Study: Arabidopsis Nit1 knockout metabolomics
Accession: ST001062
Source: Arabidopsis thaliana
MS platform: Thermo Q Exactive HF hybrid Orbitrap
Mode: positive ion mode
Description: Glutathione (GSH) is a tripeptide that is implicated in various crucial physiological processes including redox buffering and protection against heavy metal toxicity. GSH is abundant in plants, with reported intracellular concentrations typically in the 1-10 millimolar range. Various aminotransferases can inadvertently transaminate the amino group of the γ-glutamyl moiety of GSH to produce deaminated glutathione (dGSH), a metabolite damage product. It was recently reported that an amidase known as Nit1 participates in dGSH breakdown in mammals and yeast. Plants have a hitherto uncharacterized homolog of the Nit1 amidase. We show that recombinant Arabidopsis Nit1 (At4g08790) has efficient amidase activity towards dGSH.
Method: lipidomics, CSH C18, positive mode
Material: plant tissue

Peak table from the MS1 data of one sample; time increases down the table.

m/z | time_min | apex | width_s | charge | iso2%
149.030 | 11.84 | 3.4e5 | 4 | - | -
214.071 | 11.85 | 3.9e5 | 6 | - | -
214.035 | 11.86 | 4.0e5 | 7 | - | -
131.163 | 11.86 | 3.2e6 | 5 | - | -
130.162 | 11.91 | 4.1e5 | 3 | - | -
149.031 | 11.91 | 3.8e5 | 3 | - | -
135.084 | 11.91 | 3.6e5 | 16 | - | -
1127.063 | 11.93 | 1.6e6 | 3 | 1 | 43
914.870 | 11.96 | 1.6e6 | 3 | 1 | -
369.352 | 11.96 | 1.6e6 | 4 | 1 | -
752.729 | 11.96 | 4.6e5 | 3 | 1 | -
149.018 | 11.96 | 4.5e5 | 6 | - | -
954.901 | 11.97 | 6.7e5 | 3 | 1 | 29
214.032 | 11.98 | 4.1e5 | 15 | - | -
214.071 | 11.99 | 3.6e5 | 3 | - | -
545.509 | 12.00 | 4.6e5 | 3 | 1 | -
371.241 | 12.00 | 4.5e5 | 5 | - | -
988.806 | 12.00 | 4.2e5 | 2 | 2 | -
435.322 | 12.00 | 3.6e5 | 11 | 1 | -
902.868 | 12.00 | 3.2e5 | 3 | 1 | -
209.081 | 12.01 | 2.8e6 | 3 | 1 | -
191.071 | 12.01 | 2.2e6 | 3 | 1 | -
532.440 | 12.01 | 6.7e5 | 11 | 1 | -
663.454 | 12.01 | 4.9e5 | 3 | 1 | -
135.084 | 12.01 | 3.4e5 | 4 | - | -
1054.299 | 12.02 | 1.8e6 | 2 | 2 | -
130.162 | 12.02 | 6.1e5 | 10 | - | -
1046.964 | 12.02 | 4.1e5 | 1 | - | -
130.164 | 12.02 | 3.2e5 | 12 | - | -
1025.815 | 12.04 | 7.1e5 | 2 | 1 | -
1025.316 | 12.04 | 3.5e5 | 2 | - | -
1091.808 | 12.05 | 1.6e6 | 1 | 2 | -
1091.307 | 12.05 | 7.6e5 | 2 | - | -
214.109 | 12.06 | 4.0e5 | 7 | - | -
279.136 | 12.06 | 3.7e5 | 20 | - | -
1062.824 | 12.07 | 5.0e5 | 2 | 2 | -
214.147 | 12.07 | 4.5e5 | 4 | - | -
1061.823 | 12.07 | 3.2e5 | 2 | - | -
142.004 | 12.07 | 3.5e5 | 13 | - | -
1128.317 | 12.08 | 1.4e6 | 2 | 2 | -
1196.128 | 12.08 | 5.3e5 | 2 | - | -
1099.834 | 12.09 | 8.2e5 | 1 | 1 | -
613.572 | 12.09 | 7.0e5 | 2 | - | -
947.857 | 12.09 | 5.1e5 | 2 | - | -
1165.327 | 12.11 | 1.4e6 | 2 | 2 | -
1137.344 | 12.11 | 6.8e5 | 2 | 2 | -
1135.844 | 12.11 | 5.6e5 | 2 | 2 | -
1173.352 | 12.12 | 6.2e5 | 2 | 2 | -
982.933 | 12.12 | 3.6e5 | 2 | - | -
131.163 | 12.13 | 3.6e6 | 3 | - | -
214.031 | 12.13 | 4.2e5 | 5 | - | -
535.431 | 12.14 | 1.3e6 | 2 | 1 | -
214.071 | 12.14 | 4.1e5 | 3 | - | -
996.948 | 12.16 | 1.2e6 | 2 | 1 | 29
135.084 | 12.16 | 4.4e5 | 11 | - | -
613.571 | 12.17 | 3.8e5 | 3 | 1 | -
970.933 | 12.17 | 2.1e6 | 2 | 1 | 33
214.146 | 12.19 | 4.3e5 | 8 | - | -
397.384 | 12.19 | 3.6e5 | 3 | - | -
214.109 | 12.19 | 3.5e5 | 5 | - | -
1011.966 | 12.20 | 3.9e5 | 2 | - | -
663.454 | 12.20 | 3.7e5 | 14 | - | -
130.162 | 12.22 | 7.1e5 | 6 | - | -
998.964 | 12.23 | 2.0e6 | 2 | 1 | 26
213.191 | 12.23 | 4.8e5 | 32 | - | -
380.280 | 12.24 | 2.0e6 | 43 | - | -
211.194 | 12.24 | 1.6e6 | 37 | - | -
131.163 | 12.24 | 3.9e6 | 7 | - | -
210.084 | 12.26 | 4.2e5 | 6 | - | -
192.074 | 12.26 | 3.5e5 | 3 | - | -
492.405 | 12.27 | 1.3e6 | 34 | - | -
225.210 | 12.27 | 1.1e6 | 35 | - | -
397.383 | 12.27 | 4.0e5 | 3 | - | -
1026.995 | 12.28 | 5.0e5 | 2 | 1 | -
227.207 | 12.29 | 3.9e5 | 23 | - | -
142.004 | 12.31 | 3.2e5 | 32 | - | -
367.336 | 12.32 | 1.0e6 | 2 | 1 | -
1042.990 | 12.32 | 3.4e5 | 2 | - | -
1072.017 | 12.36 | 3.2e5 | 2 | - | -
659.635 | 12.37 | 3.2e6 | 3 | 1 | 12
135.084 | 12.37 | 4.4e5 | 11 | - | -
214.031 | 12.37 | 3.9e5 | 9 | - | -
243.211 | 12.37 | 3.2e5 | 2 | - | -
1115.085 | 12.37 | 2.5e6 | 3 | 1 | 31
1130.102 | 12.37 | 7.5e5 | 3 | - | -
1129.099 | 12.37 | 5.8e5 | 3 | - | -
1073.025 | 12.37 | 3.6e5 | 3 | - | -
279.145 | 12.38 | 7.7e5 | 34 | - | -
881.740 | 12.38 | 4.5e5 | 2 | 1 | -
206.090 | 12.39 | 3.0e6 | 58 | - | -
367.268 | 12.39 | 2.6e6 | 43 | - | -
352.249 | 12.39 | 9.8e5 | 48 | 1 | -
279.177 | 12.39 | 9.5e5 | 56 | - | -
279.174 | 12.39 | 8.2e5 | 32 | - | -
209.081 | 12.40 | 3.3e6 | 4 | 1 | -
338.233 | 12.40 | 7.3e5 | 32 | - | -
195.123 | 12.40 | 3.2e5 | 6 | - | -
192.074 | 12.41 | 3.2e5 | 6 | - | -
479.393 | 12.41 | 1.8e6 | 33 | - | -
663.454 | 12.41 | 3.2e5 | 4 | - | -
121.029 | 12.42 | 5.6e5 | 47 | - | -
130.162 | 12.43 | 7.1e5 | 10 | - | -
214.099 | 12.44 | 1.4e6 | 36 | - | -
149.031 | 12.44 | 4.6e5 | 9 | - | -
857.738 | 12.46 | 5.5e5 | 2 | 1 | -
218.085 | 12.47 | 3.2e5 | 2 | - | -
381.284 | 12.47 | 5.3e5 | 34 | - | -
213.232 | 12.47 | 3.2e5 | 10 | - | -
493.409 | 12.48 | 4.5e5 | 10 | - | -
371.241 | 12.48 | 4.1e5 | 8 | - | -
209.081 | 12.49 | 3.6e6 | 4 | - | -
191.071 | 12.49 | 2.9e6 | 4 | - | -
167.034 | 12.49 | 1.3e6 | 8 | - | -
265.144 | 12.49 | 6.4e5 | 14 | - | -
464.374 | 12.49 | 3.3e5 | 4 | - | -
663.454 | 12.49 | 3.4e5 | 8 | - | -
419.316 | 12.50 | 4.1e5 | 12 | - | -
210.059 | 12.50 | 3.3e5 | 2 | - | -
192.074 | 12.51 | 3.9e5 | 4 | - | -
229.109 | 12.52 | 7.2e5 | 21 | - | -
149.031 | 12.52 | 5.4e5 | 3 | - | -
368.271 | 12.52 | 3.7e5 | 5 | - | -
279.183 | 12.54 | 3.9e5 | 22 | - | -
342.192 | 12.54 | 3.9e5 | 6 | - | -
180.160 | 12.54 | 3.2e5 | 7 | - | -
159.011 | 12.54 | 1.7e6 | 14 | 1 | -
210.084 | 12.54 | 4.5e5 | 6 | - | -
149.032 | 12.55 | 5.0e5 | 3 | - | -
130.165 | 12.55 | 4.1e5 | 24 | - | -
214.145 | 12.57 | 4.6e5 | 7 | - | -
214.071 | 12.57 | 4.6e5 | 13 | - | -
214.033 | 12.61 | 4.4e5 | 17 | - | -
214.106 | 12.62 | 7.0e5 | 27 | - | -
239.225 | 12.62 | 3.4e5 | 17 | - | -
323.197 | 12.62 | 1.4e6 | 20 | - | -
283.275 | 12.62 | 5.5e5 | 38 | - | -
254.824 | 12.62 | 3.2e5 | 6 | - | -
338.342 | 12.63 | 8.2e5 | 45 | - | -
256.821 | 12.63 | 4.0e5 | 13 | - | -
210.084 | 12.63 | 3.9e5 | 3 | - | -
359.100 | 12.64 | 3.2e5 | 6 | - | -
130.166 | 12.65 | 3.3e5 | 5 | - | -
132.138 | 12.66 | 1.0e6 | 61 | - | -
414.270 | 12.66 | 9.1e5 | 15 | - | -
277.911 | 12.66 | 6.2e5 | 17 | - | -
435.322 | 12.66 | 4.7e5 | 19 | 1 | -
236.072 | 12.67 | 3.5e6 | 24 | 1 | 5
144.175 | 12.67 | 1.2e6 | 59 | - | -
214.071 | 12.67 | 3.9e5 | 7 | - | -
230.102 | 12.67 | 3.1e5 | 5 | - | -
413.267 | 12.69 | 3.6e6 | 15 | - | -
206.894 | 12.69 | 4.9e5 | 2 | - | -
208.891 | 12.69 | 3.4e5 | 4 | - | -
216.923 | 12.69 | 2.7e6 | 3 | - | -
218.920 | 12.69 | 1.0e6 | 3 | - | -
129.102 | 12.69 | 8.4e5 | 15 | - | -
342.869 | 12.69 | 4.0e5 | 2 | - | -
579.294 | 12.69 | 3.8e5 | 5 | - | -
478.844 | 12.69 | 3.6e5 | 2 | - | -
247.167 | 12.70 | 2.7e6 | 3 | 1 | -
362.927 | 12.70 | 2.6e6 | 2 | - | -
317.115 | 12.70 | 2.3e6 | 3 | 1 | -
430.914 | 12.70 | 2.2e6 | 2 | - | -
156.113 | 12.70 | 2.0e6 | 23 | - | -
352.898 | 12.70 | 1.3e6 | 2 | - | -
420.886 | 12.70 | 1.3e6 | 2 | - | -
294.940 | 12.70 | 1.2e6 | 2 | - | -
488.873 | 12.70 | 9.0e5 | 2 | - | -
566.890 | 12.70 | 8.6e5 | 2 | - | -
556.861 | 12.70 | 6.6e5 | 2 | - | -
429.241 | 12.70 | 6.4e5 | 2 | - | -
624.849 | 12.70 | 5.5e5 | 2 | - | -
178.095 | 12.70 | 5.2e5 | 3 | - | -
284.911 | 12.70 | 4.9e5 | 3 | - | -
422.882 | 12.70 | 4.7e5 | 2 | - | -
410.857 | 12.70 | 4.5e5 | 2 | - | -
242.926 | 12.70 | 3.8e5 | 1 | - | -
354.895 | 12.70 | 3.5e5 | 2 | - | -
546.832 | 12.70 | 3.2e5 | 2 | - | -
258.098 | 12.71 | 1.6e6 | 3 | 1 | 5
498.902 | 12.71 | 1.3e6 | 2 | - | -
158.964 | 12.71 | 1.2e6 | 3 | - | -
252.046 | 12.71 | 8.2e5 | 7 | - | -
300.145 | 12.71 | 2.9e6 | 8 | - | -
242.121 | 12.71 | 2.5e6 | 3 | 1 | -
187.058 | 12.71 | 1.8e6 | 3 | 1 | 4
200.074 | 12.71 | 1.2e6 | 3 | - | -
420.969 | 12.71 | 4.4e5 | 2 | - | -
488.956 | 12.71 | 4.3e5 | 1 | - | -
556.944 | 12.71 | 3.7e5 | 2 | - | -
214.031 | 12.71 | 3.6e5 | 3 | - | -
284.994 | 12.72 | 1.3e6 | 2 | - | -
146.165 | 12.72 | 1.1e6 | 2 | - | -
198.957 | 12.72 | 1.0e6 | 2 | - | -
352.981 | 12.72 | 3.9e5 | 2 | - | -
160.181 | 12.72 | 3.4e5 | 2 | - | -
128.954 | 12.73 | 2.0e6 | 2 | - | -
325.221 | 12.73 | 4.9e5 | 7 | - | -
188.928 | 12.73 | 3.1e5 | 2 | - | -
264.929 | 12.74 | 6.9e5 | 3 | - | -
258.150 | 12.75 | 5.5e5 | 7 | - | -
362.927 | 12.75 | 1.1e6 | 4 | - | -
430.914 | 12.75 | 9.0e5 | 4 | - | -
294.939 | 12.75 | 7.2e5 | 4 | - | -
352.898 | 12.75 | 6.1e5 | 5 | - | -
420.886 | 12.75 | 5.9e5 | 4 | - | -
178.095 | 12.75 | 3.9e5 | 6 | - | -
498.902 | 12.75 | 3.7e5 | 3 | - | -
356.910 | 12.77 | 4.8e5 | 9 | - | -
164.921 | 12.80 | 8.6e5 | 11 | - | -
149.024 | 12.88 | 2.4e6 | 7 | - | -
